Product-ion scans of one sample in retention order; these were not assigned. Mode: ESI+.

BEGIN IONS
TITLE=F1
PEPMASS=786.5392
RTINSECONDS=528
786.5328 999
184.0755 294
190.8978 198
99.0828 155
557.5060 132
278.1212 125
410.2073 125
530.2794 124
729.4715 104
451.0346 100
707.0042 100
550.0189 94
606.9459 94
665.4752 91
296.1416 89
426.7401 87
353.9619 86
147.9964 85
313.1870 85
318.7891 85
331.2342 83
381.0014 83
END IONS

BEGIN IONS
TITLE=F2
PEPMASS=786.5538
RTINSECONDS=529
786.5435 999
621.4191 198
184.0729 181
376.3033 167
361.2797 150
330.0571 146
511.1602 143
282.9432 134
517.2349 110
622.4089 110
454.7300 107
302.1151 105
507.3791 100
282.8259 96
286.1598 88
729.5201 77
214.1154 76
285.8266 76
504.1184 76
686.4642 71
526.2899 69
682.9310 67
END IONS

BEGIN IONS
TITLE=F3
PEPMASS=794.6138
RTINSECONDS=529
184.0729 999
190.9023 306
436.1974 245
284.8266 213
413.8225 200
407.2420 181
389.2265 175
546.6331 171
247.1452 166
107.9729 162
333.1723 162
452.2436 160
192.8904 158
117.0865 156
189.1095 156
296.0739 148
146.9140 145
445.2973 131
449.1871 131
146.9791 129
151.0473 127
502.9883 126
END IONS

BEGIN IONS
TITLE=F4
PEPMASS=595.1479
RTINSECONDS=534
299.0646 999
225.0402 507
281.0576 492
355.0714 485
223.0680 330
285.0134 257
300.0694 203
356.0657 169
207.0319 158
283.0583 136
282.0497 115
226.0471 110
227.0455 101
270.0009 99
266.9970 98
283.0276 97
284.0309 97
267.0161 93
310.3106 92
200.8741 87
268.9560 83
357.0757 77
END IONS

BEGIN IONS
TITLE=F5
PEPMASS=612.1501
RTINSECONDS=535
299.0485 999
355.0653 836
281.0531 799
281.0860 659
223.0632 467
225.0632 423
285.0093 375
356.0539 337
207.0376 309
267.0232 277
223.0832 244
223.0406 230
224.0611 230
372.1157 216
300.0884 196
301.0941 165
139.1107 162
297.0848 157
370.3044 155
227.0724 150
225.0306 149
356.1832 145
END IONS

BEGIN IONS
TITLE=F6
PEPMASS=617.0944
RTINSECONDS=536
617.0903 999
223.0654 109
226.0238 90
225.0389 88
281.0480 87
225.0703 65
299.0653 64
284.0344 63
300.0707 60
357.0423 59
283.0481 58
355.0760 45
539.9724 42
358.0535 41
228.0307 37
540.0106 37
224.0487 37
357.0804 37
227.0112 36
285.0283 33
300.0337 33
287.0072 32
END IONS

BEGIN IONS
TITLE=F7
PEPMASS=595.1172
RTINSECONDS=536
299.0563 999
223.0590 719
355.0643 669
225.0392 548
281.0458 488
356.0619 327
300.0605 300
207.0290 225
285.0044 201
301.0566 197
282.0445 167
226.0421 143
266.9966 140
286.0107 116
297.0711 106
357.0652 98
283.0383 89
310.2987 78
224.0603 75
227.0383 74
149.0416 51
418.9792 47
END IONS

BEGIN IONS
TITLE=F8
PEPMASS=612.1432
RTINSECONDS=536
355.0642 999
223.0607 776
299.0573 637
225.0397 527
281.0443 403
207.0279 371
300.0554 232
285.0036 197
356.0614 178
357.0685 177
297.0812 156
267.0027 140
226.0396 124
303.0135 124
282.0434 107
224.0582 80
227.0487 80
124.0676 79
357.1201 72
286.0083 68
264.9016 67
298.0696 66
END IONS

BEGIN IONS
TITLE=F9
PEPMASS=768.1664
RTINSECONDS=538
184.0888 999
184.1297 120
190.8963 107
183.9265 81
766.3809 77
284.2244 76
291.1782 76
186.1080 75
766.5382 75
149.0924 74
169.0632 68
147.0469 66
705.6446 66
212.0385 64
585.2858 60
152.0774 59
643.4691 58
617.2313 55
357.2545 54
185.0815 53
707.1815 53
225.0548 52
END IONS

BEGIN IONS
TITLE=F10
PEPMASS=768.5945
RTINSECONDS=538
184.0754 999
226.0648 49
185.0797 45
432.9496 44
373.1142 43
738.1176 43
254.2717 40
735.5788 36
460.2415 35
431.0748 34
640.9016 34
267.0562 33
190.1183 33
186.0750 32
621.4785 32
356.0664 31
423.0421 31
625.5427 31
297.8905 30
446.1080 29
185.0601 29
285.8129 28
END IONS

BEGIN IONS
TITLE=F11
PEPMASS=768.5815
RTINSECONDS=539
184.0712 999
185.0855 106
483.2976 53
104.1097 45
400.0685 39
437.1614 39
238.9489 39
635.3463 38
421.1664 37
186.0910 37
133.0370 36
751.5613 35
190.9065 34
259.8981 34
276.9560 33
423.0947 33
509.2778 33
459.2288 33
150.0381 32
326.8099 32
332.1827 31
436.2358 31
END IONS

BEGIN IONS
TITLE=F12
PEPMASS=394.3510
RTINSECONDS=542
394.3538 999
323.2489 205
322.2460 181
134.0891 153
251.1561 87
211.0315 86
235.0283 74
184.8817 68
382.1466 62
337.1006 57
375.0423 56
245.0751 52
254.1389 50
165.1582 40
END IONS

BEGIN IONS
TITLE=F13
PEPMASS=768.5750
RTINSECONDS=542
184.0623 999
185.0706 127
186.0647 83
765.6622 76
435.0159 70
434.8949 68
143.0566 66
597.3417 66
599.4720 64
766.5856 60
433.2506 57
439.2444 57
492.0219 56
766.9875 54
317.1065 53
379.2242 53
688.9467 51
579.5852 50
735.5292 50
767.0620 49
206.8655 48
551.5216 48
END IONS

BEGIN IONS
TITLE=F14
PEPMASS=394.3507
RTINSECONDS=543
394.3533 999
134.1007 382
322.2499 263
279.1569 171
150.0399 168
240.1818 155
184.8973 130
191.1121 130
223.2209 125
282.2840 124
157.0997 116
311.2717 116
392.0722 108
322.2163 100
322.1620 69
251.1528 61
END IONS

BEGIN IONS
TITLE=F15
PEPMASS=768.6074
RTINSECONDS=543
184.0730 999
185.0712 148
147.9832 103
604.1530 67
185.1022 57
504.3128 55
396.9848 54
488.1498 54
465.3306 51
184.0164 48
488.2165 48
173.1034 47
166.0630 45
400.9892 43
436.2068 43
532.2742 43
353.3214 41
415.9695 40
681.5565 34
196.0030 33
266.1369 33
623.9147 31
END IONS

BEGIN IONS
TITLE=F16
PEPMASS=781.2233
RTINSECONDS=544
356.0757 999
357.0703 869
341.0203 840
355.0785 832
223.0733 742
431.0922 738
299.0639 703
301.0623 620
281.0547 567
373.1097 487
224.0645 464
287.0140 462
358.0723 450
447.1256 446
300.0673 403
282.0547 394
342.0345 362
359.0281 351
371.1027 347
361.0316 335
285.0139 333
430.0865 333
END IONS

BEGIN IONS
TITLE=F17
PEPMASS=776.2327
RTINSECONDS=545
355.0695 999
299.0601 390
359.0289 365
356.0724 361
371.1003 354
223.0616 346
285.0069 269
429.0916 261
281.0523 251
360.0288 213
430.0963 177
431.0860 154
266.9951 136
357.0714 134
297.0803 133
207.0298 125
372.1030 122
341.0255 106
445.1271 101
415.0406 84
149.0426 75
373.0900 69
END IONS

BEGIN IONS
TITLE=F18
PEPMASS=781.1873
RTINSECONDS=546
357.0626 999
285.0043 718
342.0262 627
355.0618 627
299.0549 597
356.1026 567
356.0786 550
361.0226 533
300.0535 490
223.0756 476
359.0288 412
207.0260 392
213.1123 366
227.0549 359
357.0313 359
266.9978 342
681.9954 339
217.1052 332
281.0568 325
373.1253 315
299.0809 312
303.0549 288
END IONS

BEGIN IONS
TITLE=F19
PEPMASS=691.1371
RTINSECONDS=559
691.1357 999
355.0695 124
357.0722 64
299.0565 57
356.0732 54
225.0585 47
223.0608 46
148.0046 37
343.0241 31
284.0448 30
285.0085 26
287.0058 26
126.0225 25
227.0358 25
301.0562 24
131.0327 22
360.0206 22
188.9093 20
134.1066 20
551.5352 20
281.0431 19
161.1354 18
END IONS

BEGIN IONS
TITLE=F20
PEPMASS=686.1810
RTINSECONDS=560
355.0674 999
223.0635 609
299.0564 462
281.0488 373
356.0684 213
285.0088 205
266.9987 198
429.0798 171
282.0519 131
225.0444 126
342.0166 125
283.0486 122
226.0471 121
341.0168 119
359.0314 117
207.0314 116
373.0733 109
430.0936 101
301.0525 80
300.0646 79
149.0428 74
167.0563 68
END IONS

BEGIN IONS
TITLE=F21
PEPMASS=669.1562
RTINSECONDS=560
355.0691 999
299.0598 652
285.0083 553
225.0424 285
266.9976 269
281.0516 227
223.0639 185
282.0552 185
356.0667 181
358.0762 171
224.0574 159
373.0904 155
357.0682 151
301.0538 146
207.0298 145
268.9952 140
149.0374 136
300.0621 134
429.0866 119
373.9519 103
430.0961 100
267.9966 95
END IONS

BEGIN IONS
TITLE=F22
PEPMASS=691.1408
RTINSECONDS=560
691.1406 999
223.0617 84
358.0682 66
217.1383 59
224.0640 58
315.9864 58
140.0652 56
126.0202 55
281.0574 54
408.2053 52
299.0630 49
327.2435 49
299.0412 47
282.0490 44
176.9782 42
461.9479 42
419.2174 40
226.1022 40
291.1784 39
280.8986 38
342.0362 37
226.0402 37
END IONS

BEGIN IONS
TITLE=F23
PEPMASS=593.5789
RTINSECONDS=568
310.3080 999
309.3348 370
311.3238 220
327.3300 201
311.2901 149
352.2805 149
198.0155 147
555.3632 144
348.2637 140
241.1158 132
444.3413 116
336.2289 113
333.1495 111
249.1221 104
313.3171 91
324.1677 91
328.3483 90
423.1252 88
590.4320 85
309.8059 83
425.2045 83
591.3540 78
END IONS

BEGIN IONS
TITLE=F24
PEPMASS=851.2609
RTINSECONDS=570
355.0555 999
355.0995 834
299.0844 583
371.1246 524
356.0786 500
371.0972 373
223.0534 344
299.0610 344
429.0650 337
359.0279 320
359.0591 279
225.0378 271
340.9910 229
372.1089 226
341.0499 211
266.9876 202
300.1023 197
300.0624 195
285.0416 194
429.1035 192
223.0947 182
372.1322 177
END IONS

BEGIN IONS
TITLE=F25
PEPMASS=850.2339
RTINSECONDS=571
355.0720 999
281.0486 472
299.0716 386
356.0687 338
285.0057 316
429.0954 296
371.0869 279
341.0072 260
225.0543 241
223.0657 217
285.9977 210
267.0023 208
373.0828 207
359.0221 201
415.0494 186
343.0131 183
342.0323 171
276.8987 168
445.1345 159
269.0218 153
422.1928 149
515.3302 147
END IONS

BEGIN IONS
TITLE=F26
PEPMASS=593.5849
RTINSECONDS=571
310.3134 999
327.3379 488
311.3228 214
309.3294 192
328.3289 140
131.0351 86
147.0780 83
329.3545 74
95.0870 71
282.2647 63
268.0819 60
312.3300 57
328.3642 57
300.3077 54
355.2280 53
167.0526 52
263.0932 49
159.1268 47
299.2993 42
243.1409 38
281.8500 37
377.8376 27
END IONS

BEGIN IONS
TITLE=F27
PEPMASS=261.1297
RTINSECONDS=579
261.1290 999
184.0967 155
115.9649 131
210.8863 109
228.8803 100
175.0269 94
207.8906 92
203.8922 82
226.9008 79
148.9575 78
205.8617 78
220.8624 73
218.0562 66
157.0079 34
END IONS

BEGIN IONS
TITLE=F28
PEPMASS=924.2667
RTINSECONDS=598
355.0707 999
359.0303 334
356.0698 312
429.0846 289
371.0979 250
299.0583 208
372.0992 203
281.0501 200
357.0684 198
285.0069 175
341.0166 165
223.0623 164
445.1141 150
297.0791 123
225.0422 87
431.0898 85
342.0178 81
147.0648 79
374.0816 76
239.0945 70
149.0420 67
415.0378 66
END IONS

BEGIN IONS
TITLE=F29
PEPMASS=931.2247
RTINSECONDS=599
929.2268 999
931.2198 516
223.0652 457
355.0688 365
358.0622 330
357.0634 315
300.0617 286
228.0343 245
375.0356 225
849.5528 205
611.8215 192
360.0677 184
361.0251 181
115.9654 175
225.0461 173
285.9996 173
342.0162 170
870.1299 170
205.0294 168
358.1576 164
491.9854 162
283.0520 160
END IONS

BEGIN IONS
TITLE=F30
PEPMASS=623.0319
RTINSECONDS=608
623.0373 999
540.0064 867
558.0152 348
475.9897 211
541.0070 180
393.9669 174
477.9878 170
455.9882 164
371.9652 115
415.9697 103
413.9746 101
621.4285 95
269.9283 81
379.1819 81
479.0026 78
519.9927 70
558.0913 69
411.9834 63
559.0210 60
269.9827 58
274.9278 55
202.9755 48
END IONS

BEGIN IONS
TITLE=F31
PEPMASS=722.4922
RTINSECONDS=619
685.4377 999
495.2651 250
663.4502 248
607.3856 248
551.3277 233
496.2725 110
552.3226 108
664.4586 89
608.3993 85
553.3367 51
686.4368 49
665.4775 47
436.1994 34
439.2824 34
439.1977 32
668.1245 32
607.4525 30
497.2797 30
619.3669 28
703.4339 28
328.9974 27
685.8297 26
END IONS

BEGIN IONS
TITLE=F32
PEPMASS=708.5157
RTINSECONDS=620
551.3290 999
607.3935 868
495.2647 864
663.4542 552
552.3378 515
608.3931 455
664.4575 302
496.2713 240
439.2116 189
553.3397 147
440.1958 52
609.4013 52
665.4671 38
498.2856 33
551.6171 31
497.2621 29
607.5178 29
538.9518 28
201.0987 27
665.4381 26
301.0404 25
691.9708 24
END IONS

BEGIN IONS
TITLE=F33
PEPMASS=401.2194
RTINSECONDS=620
352.6814 999
353.1781 879
353.6671 399
246.0911 385
354.1685 378
264.0993 338
115.9648 293
117.9634 270
345.6588 244
131.9745 212
148.1234 205
317.1320 203
243.9047 201
354.6757 195
337.9943 193
351.6973 187
271.9285 183
247.9345 181
333.2380 177
230.0497 169
395.9893 167
274.0970 163
END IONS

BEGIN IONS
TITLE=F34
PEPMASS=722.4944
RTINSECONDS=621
685.4365 999
495.2599 222
551.3324 213
607.3912 165
552.3350 117
663.4719 90
496.2659 71
439.1960 65
608.3968 59
686.4295 54
664.4535 36
609.4074 33
665.4766 25
END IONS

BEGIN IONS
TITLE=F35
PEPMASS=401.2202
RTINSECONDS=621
352.6784 999
353.1897 435
116.9716 312
353.6787 304
246.0915 215
329.9785 214
345.6796 203
326.6513 202
147.1147 200
131.9793 167
249.0764 163
296.9427 162
210.0403 158
133.9732 157
246.0121 155
354.1886 150
391.8832 148
115.9562 145
281.0129 145
324.6540 143
191.1447 140
339.1903 140
END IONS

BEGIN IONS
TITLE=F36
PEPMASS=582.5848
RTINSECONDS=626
282.2737 999
281.2905 330
283.2753 312
299.3001 158
559.3887 88
503.2024 87
133.9749 84
260.9705 84
537.2278 82
175.9479 79
254.2453 76
436.3223 74
398.8965 72
300.3057 71
285.2375 65
235.9755 64
357.1698 63
410.1670 60
413.2065 60
311.3148 59
461.0583 52
538.5207 49
END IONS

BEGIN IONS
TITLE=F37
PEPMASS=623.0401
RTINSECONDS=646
540.0109 999
477.9858 960
557.9958 881
393.9893 776
290.0024 657
372.2044 657
406.2791 657
396.1609 631
413.9719 611
475.9614 578
290.9187 565
540.9825 526
190.9703 519
308.9335 513
364.9799 506
457.0103 493
353.9518 486
619.3436 486
375.9485 460
331.9559 454
558.1233 454
269.9287 447
END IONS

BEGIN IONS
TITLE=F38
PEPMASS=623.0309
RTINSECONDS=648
623.0350 999
540.0113 728
477.9951 534
558.0373 422
620.3690 361
621.4163 361
477.9601 335
393.9665 332
325.2080 306
173.0732 295
423.1128 269
175.0358 260
224.9098 251
254.9432 251
125.9736 248
290.9878 243
214.9866 237
354.9663 234
455.9653 231
331.9670 220
354.0150 214
436.1104 196
END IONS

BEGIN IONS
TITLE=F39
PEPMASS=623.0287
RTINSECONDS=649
540.0180 999
623.0264 986
331.9633 426
393.9433 316
252.0130 303
413.9713 303
290.0016 300
353.9710 300
371.9624 297
558.0214 297
455.9889 291
291.9507 288
621.4371 288
457.9926 285
621.3724 279
149.0188 270
358.1358 267
475.9969 257
457.9269 254
339.6822 251
416.9547 248
477.9879 239
END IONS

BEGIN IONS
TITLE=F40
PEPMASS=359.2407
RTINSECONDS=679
222.9891 999
172.0338 829
357.2151 712
253.0313 638
313.1915 563
189.0495 276
END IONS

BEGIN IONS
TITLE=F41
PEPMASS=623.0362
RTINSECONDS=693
539.9894 999
623.0313 879
227.9207 818
621.3746 793
254.9918 784
331.9944 750
204.9705 732
347.1271 732
158.9640 723
511.8751 698
393.9715 655
620.3527 655
333.9529 620
334.1240 603
417.0053 603
558.0764 603
353.9591 594
331.9232 560
477.9626 551
468.9986 543
557.9849 543
558.0316 508
END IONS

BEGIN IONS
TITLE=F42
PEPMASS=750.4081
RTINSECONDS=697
709.3690 999
710.3909 818
711.3917 596
712.3649 279
543.0262 195
510.9843 191
560.9756 180
158.9578 171
226.9386 155
447.0552 154
369.9930 148
693.3638 146
694.3456 144
489.9517 140
197.9747 138
613.0416 138
706.9890 136
748.5015 134
120.9878 132
173.0557 132
659.2773 126
195.0741 118
END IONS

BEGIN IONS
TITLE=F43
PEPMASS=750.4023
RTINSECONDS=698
709.3760 999
711.3966 659
710.3909 430
712.3640 308
226.9483 282
709.3190 218
480.9860 183
380.9783 180
287.1560 173
258.9600 171
693.4976 171
465.0010 168
531.9736 166
490.0357 157
184.8665 152
115.9623 143
140.0784 142
312.9963 140
712.3039 140
456.0439 137
303.0869 125
342.9894 124
END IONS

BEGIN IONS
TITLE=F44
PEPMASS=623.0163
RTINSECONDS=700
540.0046 999
558.0353 723
391.9854 716
225.9644 703
181.9437 668
414.9632 627
285.1094 620
187.0773 599
315.9591 572
186.9601 551
158.9673 544
238.0351 544
621.4300 530
268.9272 510
270.9944 510
365.0695 510
246.9206 475
415.9986 475
267.0372 468
256.9608 461
351.9631 461
216.9297 455
END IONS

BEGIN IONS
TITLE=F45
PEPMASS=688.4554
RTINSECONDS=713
406.1953 999
688.4548 375
407.1922 211
408.2032 207
226.9464 201
550.9659 197
486.9802 183
158.9589 175
554.0486 146
578.8607 136
336.9826 132
686.4089 132
554.2480 130
645.9773 130
198.9693 128
297.1417 128
148.9786 124
248.9735 118
209.0178 114
337.9685 114
360.9417 114
251.0037 110
END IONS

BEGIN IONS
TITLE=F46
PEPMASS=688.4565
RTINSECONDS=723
406.1975 999
688.4655 506
408.2101 340
158.9651 260
351.0084 248
339.0213 184
323.9878 176
115.9644 172
643.3147 170
262.0427 164
189.0210 162
200.9613 160
686.7591 160
367.9674 154
253.0542 151
531.0266 147
337.0679 143
550.2081 143
686.2366 143
324.1587 141
621.4203 139
527.9514 137
END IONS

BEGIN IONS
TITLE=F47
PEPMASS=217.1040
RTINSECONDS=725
217.1045 999
96.0532 260
134.0954 127
106.0653 121
END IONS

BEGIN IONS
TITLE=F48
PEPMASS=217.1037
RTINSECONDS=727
217.1040 999
126.9716 108
116.9683 83
175.1167 79
137.0786 70
135.1052 32
END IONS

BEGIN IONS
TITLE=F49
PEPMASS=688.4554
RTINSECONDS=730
406.1960 999
688.4601 376
407.2068 203
434.2273 133
173.0729 100
406.2536 89
226.9530 74
369.1696 69
195.0445 67
273.0875 67
216.9163 64
239.0239 64
175.9525 63
629.4770 62
433.2108 61
362.2878 56
242.7411 55
408.1916 54
348.7667 52
132.9919 51
521.2638 50
350.9289 49
END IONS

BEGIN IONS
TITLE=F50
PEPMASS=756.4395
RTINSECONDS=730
688.4550 999
406.1966 545
689.4572 390
690.4794 200
280.8780 177
181.9494 165
217.1085 160
690.4382 160
418.1574 158
606.9669 147
298.1400 144
416.9125 131
190.8998 125
158.9654 123
356.9557 123
323.1668 122
261.1196 119
360.8874 119
169.0045 116
385.1905 116
439.1668 112
342.0829 109
END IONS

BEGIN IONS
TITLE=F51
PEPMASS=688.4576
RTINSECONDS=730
406.1985 999
688.4606 546
407.2003 185
432.2209 78
410.2398 44
216.9345 43
129.9825 40
434.2247 39
148.9985 38
384.2300 35
158.9561 33
621.4166 33
173.0731 31
260.9482 31
450.2011 31
453.0668 30
406.3377 30
408.1883 30
430.2191 29
553.3025 29
217.1132 29
359.0286 29
END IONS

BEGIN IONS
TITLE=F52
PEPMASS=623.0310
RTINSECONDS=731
623.0338 999
540.0062 934
477.9943 446
331.9469 248
558.0093 218
455.9837 177
393.9777 166
478.0428 145
559.0076 144
393.9446 141
186.9626 138
391.9002 135
541.0003 135
329.9774 134
457.9934 127
193.0905 126
397.1133 121
413.9762 121
621.4460 112
226.9388 107
414.9550 106
494.0100 103
END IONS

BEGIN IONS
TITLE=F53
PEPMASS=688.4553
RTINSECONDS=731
406.2022 999
688.4561 650
407.2094 81
270.9762 33
408.2093 33
226.9536 30
432.2227 29
235.0023 28
303.1387 27
360.1571 24
450.9595 24
195.0007 23
327.1670 22
434.2569 22
376.3347 22
406.2754 21
148.0008 21
226.8740 21
371.8301 20
END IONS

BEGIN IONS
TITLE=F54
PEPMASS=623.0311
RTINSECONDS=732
540.0066 999
623.0356 785
477.9931 330
558.0259 294
393.9732 277
455.9953 252
415.9757 215
475.9937 167
336.9492 164
413.9797 149
351.9601 136
269.9360 126
557.9879 126
621.4077 122
373.9684 121
621.4321 120
309.9512 115
168.0001 96
391.9756 90
227.9581 76
122.9884 71
186.9670 70
END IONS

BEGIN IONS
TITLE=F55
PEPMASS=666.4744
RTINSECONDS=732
148.0039 999
384.2176 702
385.2228 228
148.0329 92
407.1901 89
386.2115 82
149.0043 78
261.1350 62
158.9602 62
164.0907 57
212.2016 56
412.2401 55
409.1922 55
148.0723 53
217.0839 52
664.5389 51
518.0414 50
190.8936 50
216.9178 49
406.1882 49
539.9774 49
167.0961 47
END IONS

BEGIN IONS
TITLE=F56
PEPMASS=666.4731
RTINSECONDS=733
148.0036 999
384.2206 691
385.2268 270
622.0227 250
410.2270 199
364.9405 126
386.2125 111
407.1980 103
208.8919 102
406.1666 99
149.9982 97
402.2111 90
218.9196 88
328.1167 88
433.8463 87
216.9115 85
313.0912 80
284.8019 79
664.4616 75
149.0312 73
284.8215 73
379.0023 73
END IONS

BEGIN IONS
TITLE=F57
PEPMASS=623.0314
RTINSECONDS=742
623.0323 999
540.0114 751
477.9911 450
558.0214 350
415.9740 177
393.9714 174
455.9962 139
475.9980 132
413.9746 116
541.0065 115
331.9583 94
289.9479 77
559.0223 61
478.9815 54
186.9623 53
353.9500 53
310.9326 50
351.9677 46
189.9597 40
268.9884 39
332.9429 36
226.9568 35
END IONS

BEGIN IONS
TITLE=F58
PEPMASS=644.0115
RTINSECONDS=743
250.8540 999
501.4900 808
370.7995 782
291.8994 747
288.9343 730
272.8810 669
429.7420 669
441.8126 634
262.2526 547
477.9883 547
282.8772 539
283.8993 521
447.7799 487
340.7994 469
260.1351 452
595.1104 443
300.8924 408
598.9730 365
455.8339 348
540.0276 348
523.3938 295
566.1021 295
END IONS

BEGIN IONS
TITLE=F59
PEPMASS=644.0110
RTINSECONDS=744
644.0017 999
184.0542 246
445.7244 208
382.8112 179
270.8755 164
322.9495 160
206.9000 155
399.7342 153
443.1305 153
506.1405 151
450.3601 144
317.8911 139
232.9318 134
545.7831 134
176.9702 132
402.7936 132
175.0073 128
332.8234 128
500.4844 125
400.7781 123
437.2740 120
296.8702 113
END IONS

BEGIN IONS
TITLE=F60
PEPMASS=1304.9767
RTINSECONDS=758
701.9684 999
703.9624 513
711.9474 220
683.9595 150
702.9612 129
156.9031 128
307.9356 118
739.9753 118
713.9548 114
264.8699 105
248.8987 98
243.9138 94
869.8243 94
1117.4008 91
235.8952 84
701.7628 81
364.9400 79
394.8545 77
702.9196 76
292.9604 72
464.7273 72
305.8974 70
END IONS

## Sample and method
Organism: Oculina patagonica
MS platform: maXis
Run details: setting: 28 °C; treatment: V. coralliilyticus alone in membrane; method: C18 reversed phase, ESI positive, maXis Q-TOF; material: coral tissue
Data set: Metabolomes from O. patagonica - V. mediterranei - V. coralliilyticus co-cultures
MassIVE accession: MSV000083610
